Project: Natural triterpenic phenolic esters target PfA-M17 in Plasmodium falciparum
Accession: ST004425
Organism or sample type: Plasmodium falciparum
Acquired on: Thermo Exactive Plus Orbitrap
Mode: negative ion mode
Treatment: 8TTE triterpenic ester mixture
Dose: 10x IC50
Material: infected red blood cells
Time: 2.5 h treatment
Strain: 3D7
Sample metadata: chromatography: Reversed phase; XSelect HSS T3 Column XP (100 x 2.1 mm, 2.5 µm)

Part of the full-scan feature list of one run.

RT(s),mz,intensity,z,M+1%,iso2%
1166,537.462,6.8e5,-,-,-
1166,553.457,5.8e5,-,-,-
1166,349.189,5.6e5,-,-,-
1166,557.488,5.3e5,-,-,-
1166,485.431,5.1e5,-,-,-
1166,313.213,3.5e6,1,17,-
1166,386.326,3.3e6,-,-,-
1166,782.635,1.5e6,1,55,-
1166,694.572,1.4e6,1,44,-
1166,611.536,1.2e6,1,46,-
1166,652.490,1.2e6,1,50,-
1166,665.484,1.1e6,1,34,36
1166,719.531,1.0e6,1,44,-
1166,665.521,9.1e5,1,44,-
1166,579.473,8.2e5,-,-,-
1166,623.499,6.1e5,-,-,-
1166,690.504,6.1e5,-,-,-
1166,664.453,5.7e5,-,-,-
1166,408.308,5.5e5,-,-,-
1167,667.500,4.2e6,1,40,8
1167,357.275,3.6e6,1,19,-
1167,356.207,2.8e6,1,19,-
1167,320.223,2.5e6,1,20,-
1167,473.283,1.8e6,1,22,-
1167,716.484,1.6e6,1,36,-
1167,681.515,1.2e6,1,44,-
1167,543.473,1.1e6,1,33,-
1167,472.287,8.4e5,-,-,-
1167,543.223,7.6e5,-,-,-
1167,429.276,6.3e5,-,-,-
1167,707.494,5.6e5,-,-,-
1167,739.557,5.2e5,-,-,-
1167,294.218,3.9e6,1,18,-
1167,329.243,3.0e6,1,22,-
1167,527.478,1.9e6,1,29,-
1167,568.431,1.8e6,1,31,-
1167,336.217,1.2e6,1,25,-
1167,634.478,1.2e6,1,38,-
1167,663.468,9.0e5,1,40,-
1167,597.520,6.3e5,-,-,-
1167,269.223,5.1e5,-,-,-
1168,260.186,4.8e6,1,16,14
1168,593.525,2.6e6,1,37,-
1168,408.238,2.0e6,1,23,-
1168,662.582,9.8e5,1,54,-
1168,403.236,8.0e5,-,-,-
1169,295.202,4.3e6,1,17,-
1169,290.197,2.2e6,-,-,-
1169,703.536,1.8e6,1,39,-
1169,424.342,9.5e5,1,28,-
1169,450.346,5.5e5,-,-,-
1169,737.543,5.3e5,-,-,-
1169,435.285,3.1e6,1,24,-
1169,325.202,2.5e6,1,18,-
1169,354.264,8.3e5,-,-,-
1169,691.498,6.4e5,-,-,-
1170,359.210,1.2e6,-,-,-
1170,384.274,9.5e5,-,-,-
1170,263.212,8.5e5,-,-,-
1170,526.385,8.1e5,-,-,-
1170,355.296,7.5e5,-,-,-
1170,650.545,6.1e5,-,-,-
1170,636.530,3.8e6,1,42,-
1170,323.233,3.0e6,1,21,-
1170,373.242,7.0e5,-,-,-
1170,469.327,5.8e5,-,-,-
1171,384.258,2.3e6,-,-,-
1171,634.441,9.6e5,-,-,-
1171,536.369,3.5e6,1,29,-
1171,609.457,3.4e6,1,32,-
1171,355.259,2.7e6,1,24,-
1171,409.270,2.4e6,1,20,-
1171,620.426,2.1e6,1,32,-
1171,294.207,2.1e6,1,18,-
1171,280.179,1.5e6,-,-,-
1171,590.416,1.3e6,1,34,-
1171,441.405,1.0e6,1,27,-
1171,336.254,9.2e5,-,-,-
1171,622.441,7.9e5,-,-,-
1171,606.411,7.5e5,-,-,-
1171,552.400,7.5e5,-,-,-
1171,594.410,6.0e5,-,-,-
1171,451.317,5.5e5,-,-,-
1171,523.410,5.3e5,-,-,-
1171,417.332,5.2e5,-,-,-
1171,662.473,5.2e5,-,-,-
1172,566.416,3.4e6,1,32,-
1172,286.202,3.1e6,1,15,-
1172,349.249,1.7e6,1,22,-
1172,422.290,1.2e6,1,24,-
1172,644.463,1.0e6,-,-,-
1172,265.180,6.7e5,-,-,-
1172,295.238,5.7e5,-,-,-
1172,385.226,5.4e5,-,-,-
1172,318.228,2.3e6,1,19,-
1172,316.227,1.3e6,-,-,-
1172,597.411,1.1e6,-,-,-
1172,615.436,5.6e5,-,-,-
1172,318.208,5.5e5,-,-,-
1172,258.207,5.4e5,-,-,-
1172,589.384,5.1e5,-,-,-
1173,633.447,2.9e6,1,34,-
1173,370.214,2.7e6,1,26,35
1173,360.219,1.9e6,-,-,-
1173,661.551,1.5e6,1,45,-
1173,591.436,1.1e6,-,-,-
1173,404.226,1.1e6,-,-,-
1173,565.421,9.1e5,-,-,-
1173,592.431,9.1e5,1,32,-
1173,557.416,5.2e5,-,-,-
1173,562.421,5.2e5,-,-,-
1174,350.233,4.6e6,1,21,-
1174,385.306,4.5e6,1,23,-
1174,279.159,3.8e6,1,17,-
1174,265.192,2.3e6,1,15,-
1174,525.390,2.0e6,1,30,-
1174,535.410,1.4e6,1,34,46
1174,555.400,1.2e6,1,35,-
1174,294.170,9.1e5,-,-,-
1174,618.447,9.0e5,-,-,-
1174,649.442,6.7e5,-,-,-
1174,470.395,6.3e5,-,-,-
1174,403.229,6.1e5,-,-,-
1174,567.400,4.0e6,1,31,-
1174,619.431,2.9e6,1,26,-
1174,595.504,1.6e6,1,36,-
1174,569.416,1.4e6,1,32,-
1174,285.125,1.3e6,-,-,-
1174,604.468,1.3e6,1,38,-
1174,410.254,1.2e6,1,28,-
1174,598.442,1.1e6,1,35,-
1174,582.447,1.0e6,1,34,-
1174,330.208,9.2e5,-,-,-
1174,552.437,6.7e5,-,-,-
1174,527.405,6.7e5,-,-,-
1174,515.369,6.6e5,-,-,-
1174,565.384,6.2e5,-,-,-
1174,364.212,6.0e5,-,-,-
1174,582.411,5.9e5,-,-,-
1174,350.194,5.8e5,-,-,-
1174,608.462,5.7e5,-,-,-
1174,564.400,5.7e5,-,-,-
1174,269.188,5.5e5,-,-,-
1174,550.421,5.4e5,-,-,-
1174,585.411,5.1e5,-,-,-
1175,568.431,4.1e6,1,36,-
1175,374.215,2.1e6,-,-,-
1175,579.401,1.4e6,1,32,-
1175,580.432,1.2e6,1,34,-
1175,386.210,1.2e6,-,-,-
1175,638.473,1.1e6,1,34,-
1175,636.457,1.0e6,1,41,-
1175,316.248,1.0e6,-,-,-
1175,543.332,9.9e5,1,32,-
1175,495.343,9.6e5,-,-,-
1175,400.233,9.2e5,-,-,-
1175,373.219,9.1e5,-,-,-
1175,620.463,8.4e5,-,-,-
1175,357.227,8.4e5,-,-,-
1175,343.223,8.0e5,-,-,-
1175,624.457,6.8e5,-,-,-
1175,553.421,6.8e5,-,-,-
1175,606.447,6.2e5,-,-,-
1175,622.478,6.1e5,-,-,-
1175,346.222,3.2e6,1,19,-
1175,539.405,2.6e6,1,29,-
1175,332.222,1.7e6,1,21,-
1175,304.168,1.2e6,-,-,-
1175,337.207,1.1e6,-,-,-
1175,251.176,1.1e6,-,-,-
1175,497.358,9.5e5,-,-,-
1175,298.238,6.0e5,-,-,-
1176,335.210,3.3e6,-,-,-
1176,358.259,3.3e6,1,15,-
1176,549.390,3.1e6,1,34,-
1176,347.233,1.1e6,-,-,-
1176,392.244,9.6e5,-,-,-
1176,322.238,9.5e5,-,-,-
1176,305.207,5.1e5,-,-,-
1176,293.186,2.1e6,1,18,-
1176,306.183,1.7e6,-,-,-
1176,334.178,1.4e6,-,-,-
1176,361.226,8.2e5,-,-,-
1176,447.335,6.9e5,-,-,-
1176,680.556,6.0e5,-,-,-
1177,551.405,5.4e6,1,32,-
1177,401.337,3.4e6,-,-,-
1177,316.168,2.6e6,1,20,32
1177,411.358,2.2e6,1,26,-
1177,464.300,1.2e6,1,39,-
1177,341.196,8.8e5,-,-,-
1177,413.265,8.8e5,-,-,-
1177,407.267,5.8e5,-,-,-
1178,593.416,3.0e6,1,26,-
1178,326.197,2.6e6,-,-,-
1178,384.238,1.5e6,1,22,-
1178,389.244,1.5e6,1,25,-
1178,403.259,1.5e6,1,36,-
1178,594.447,1.3e6,1,37,-
1178,430.299,8.1e5,-,-,-
1178,387.249,6.0e5,-,-,-
1178,334.202,5.7e5,-,-,-
1178,382.259,4.3e6,1,23,-
1178,329.244,4.0e6,1,19,-
1178,581.416,1.8e6,1,36,-
1178,521.358,1.8e6,1,34,-
1178,292.191,1.2e6,-,-,-
1178,577.421,1.2e6,-,-,-
1178,355.225,9.3e5,-,-,-
1178,507.343,7.2e5,-,-,-
1178,589.421,7.2e5,-,-,-
1178,357.191,5.6e5,-,-,-
1178,436.306,5.3e5,-,-,-
1179,370.259,5.2e6,1,23,-
1179,278.176,3.3e6,1,19,-
1179,509.358,1.8e6,1,30,-
1179,386.254,1.2e6,-,-,-
1179,424.306,1.1e6,-,-,-
1179,704.556,1.0e6,1,39,-
1179,692.556,1.0e6,1,43,-
1179,331.223,5.7e5,-,-,-
1179,276.196,5.5e5,-,-,-
1179,567.473,5.2e5,-,-,-
1179,667.488,5.1e5,-,-,-
1179,372.274,4.8e6,1,22,-
1179,561.389,9.3e5,-,-,-
1179,477.332,7.8e5,-,-,-
1179,573.389,5.3e5,-,-,-
1180,409.306,2.0e6,1,26,-
1180,473.217,1.3e6,1,30,-
1180,607.504,4.4e6,1,36,-
1180,338.233,1.5e6,1,21,-
1180,510.226,9.2e5,-,-,-
1181,595.504,3.8e6,1,39,-
1181,626.546,2.7e6,1,35,-
1181,290.175,1.3e6,-,-,-
1181,373.225,1.3e6,-,-,-
1181,593.525,1.3e6,1,37,-
1181,402.340,1.3e6,-,-,-
1181,664.562,1.2e6,1,29,-
1181,636.530,1.2e6,1,47,-
1181,575.405,1.1e6,-,-,-
1181,625.514,1.1e6,1,32,-
1181,306.207,1.0e6,-,-,-
1181,611.535,1.0e6,1,39,-
1181,389.317,1.0e6,-,-,-
1181,680.593,9.1e5,-,-,-
1181,408.308,8.9e5,-,-,-
1181,696.588,8.2e5,1,44,-
1181,662.583,7.6e5,1,43,-
1181,451.280,7.0e5,-,-,-
1181,553.457,6.6e5,-,-,-
1181,479.384,6.4e5,-,-,-
1181,350.280,5.9e5,-,-,-
1181,649.551,5.4e5,-,-,-
1181,252.160,5.1e6,1,14,-
1181,432.330,3.0e6,1,20,-
1181,326.295,2.9e6,-,-,-
1181,326.315,2.8e6,1,20,-
1181,597.520,2.3e6,1,38,-
1181,431.333,1.5e6,-,-,-
1181,357.311,1.2e6,-,-,-
1181,555.473,1.2e6,1,30,-
1181,283.191,1.1e6,-,-,-
1181,661.551,8.4e5,1,47,-
1181,585.520,8.4e5,-,-,-
1181,576.509,7.1e5,-,-,-
1181,573.483,6.0e5,-,-,-
1181,640.525,5.5e5,-,-,-
1181,642.541,5.3e5,-,-,-
1181,579.473,5.3e5,-,-,-
1182,627.530,2.0e6,1,36,-
1182,439.353,2.0e6,1,28,-
1182,362.282,1.7e6,1,25,28
1182,640.562,1.4e6,1,35,-
1182,480.343,1.1e6,-,-,-
1182,386.327,1.1e6,-,-,-
1182,485.431,6.6e5,-,-,-
1182,342.210,6.1e5,-,-,-
1182,678.577,5.8e5,-,-,-
1182,345.231,5.4e5,-,-,-
1183,310.202,5.3e6,-,-,-
1183,339.228,2.3e6,1,22,-
1183,328.248,1.7e6,-,-,-
1183,285.217,1.6e6,-,-,-
1183,403.272,1.5e6,1,27,32
1183,351.223,1.0e6,-,-,-
1183,398.254,8.8e5,-,-,-
1183,577.494,7.9e5,-,-,-
1183,438.285,7.2e5,-,-,-
1183,329.207,6.2e5,-,-,-
1183,349.225,3.4e6,-,-,-
1183,313.249,1.8e6,1,18,-
1183,326.317,1.4e6,-,-,-
1183,375.249,9.3e5,-,-,-
1183,336.194,9.1e5,-,-,-
1183,321.195,7.7e5,-,-,-
1183,374.273,6.1e5,-,-,-
1183,286.165,5.3e5,-,-,-
1184,311.233,2.8e6,1,19,-
1184,290.189,6.8e5,-,-,-
1184,343.295,1.9e6,-,-,-
1184,421.270,1.4e6,-,-,-
1184,346.259,7.1e5,-,-,-
1184,337.213,5.9e5,-,-,-
1185,371.254,2.7e6,-,-,-
1185,314.233,2.3e6,1,18,-
1185,608.536,2.2e6,1,41,-
1185,342.264,1.2e6,-,-,-
1185,319.215,7.2e5,-,-,-
1185,338.270,5.4e5,-,-,-
1185,396.238,5.3e5,-,-,-
1185,373.234,1.4e6,-,-,-
1185,952.460,7.3e5,1,53,-
1185,663.505,6.8e5,-,-,-
1186,250.181,7.4e5,-,-,-
1186,281.223,5.2e6,1,17,-
1186,317.199,3.9e6,1,18,35
1186,313.213,2.2e6,1,15,-
1186,370.261,1.7e6,-,-,-
1186,474.390,1.2e6,1,31,-
1186,484.411,1.2e6,1,35,-
1186,450.346,1.2e6,-,-,-
1186,365.280,1.2e6,1,24,-
1186,401.257,1.1e6,1,28,37
1186,372.259,1.0e6,-,-,-
1186,334.286,9.6e5,1,22,-
1186,508.374,8.8e5,1,35,-
1187,350.233,3.2e6,-,-,-
1187,327.228,1.3e6,1,21,-
1187,324.254,8.0e5,-,-,-
1188,279.244,5.9e5,-,-,-
1188,458.348,5.7e5,-,-,-
1188,440.337,5.7e5,-,-,-
1188,459.111,5.4e5,-,-,-
1188,410.327,8.1e5,-,-,-
1188,427.353,5.6e5,-,-,-
1189,345.239,2.7e6,1,19,-
1189,492.369,1.2e6,-,-,-
1189,337.249,4.7e6,1,19,-
1189,341.196,2.5e6,1,23,-
1189,283.191,2.2e6,1,18,-
1189,306.184,1.4e6,-,-,-
1189,661.551,1.2e6,1,37,-
1190,272.222,5.5e6,1,15,-
1190,265.192,3.7e6,1,18,-
1190,438.358,3.3e6,1,31,-
1190,256.228,2.8e6,1,16,-
1190,422.290,1.6e6,1,29,-
1190,292.204,1.3e6,-,-,-
1190,369.311,1.1e6,1,24,-
1190,561.389,9.8e5,1,36,-
1190,431.311,6.7e5,-,-,-
1190,407.267,6.7e5,-,-,-
1190,439.280,6.5e5,-,-,-
1190,415.353,5.7e5,-,-,-
1190,377.257,5.4e5,-,-,-
1190,405.251,2.2e6,1,18,30
1191,313.249,2.7e6,1,19,-
1191,325.201,8.8e5,-,-,-
1192,369.275,4.3e6,1,21,-
1192,401.301,3.0e6,-,-,-
1192,365.244,2.6e6,1,21,-
1192,487.411,1.6e6,1,27,-
1192,308.223,1.4e6,1,21,-
1192,341.280,1.1e6,-,-,-
1192,437.337,4.6e6,1,29,-
1193,503.406,1.9e6,1,30,-
1193,600.458,1.4e6,1,41,-
1193,388.270,1.3e6,1,20,-
1193,383.327,1.3e6,-,-,-
1193,379.259,1.2e6,1,27,-
1193,512.406,8.0e5,-,-,-
1193,539.405,7.1e5,-,-,-
1193,527.369,5.3e5,-,-,-
1193,336.200,4.9e6,1,15,-
1193,291.197,2.4e6,-,-,-
1193,624.531,2.0e6,1,37,-
1193,501.390,2.0e6,1,29,-
1193,584.463,1.8e6,1,34,-
1193,295.238,1.4e6,-,-,-
1193,526.421,1.4e6,1,31,-
1193,459.343,1.3e6,1,24,-
1193,525.390,1.2e6,1,32,-
1193,572.463,1.1e6,1,35,-
1193,403.272,1.0e6,-,-,-
1193,598.442,9.1e5,1,43,-
1193,511.374,8.8e5,-,-,-
1193,477.353,8.4e5,-,-,-
1193,568.431,8.3e5,1,32,-
1193,529.385,8.2e5,-,-,-
1193,586.479,7.1e5,-,-,-
1193,372.230,7.1e5,-,-,-
1193,402.304,6.9e5,-,-,-
1193,557.489,6.1e5,-,-,-
1193,495.379,5.8e5,-,-,-
1193,523.410,5.3e5,-,-,-
1193,599.427,5.1e5,-,-,-
1194,513.390,3.5e6,1,36,-
1194,257.165,3.2e6,1,17,-
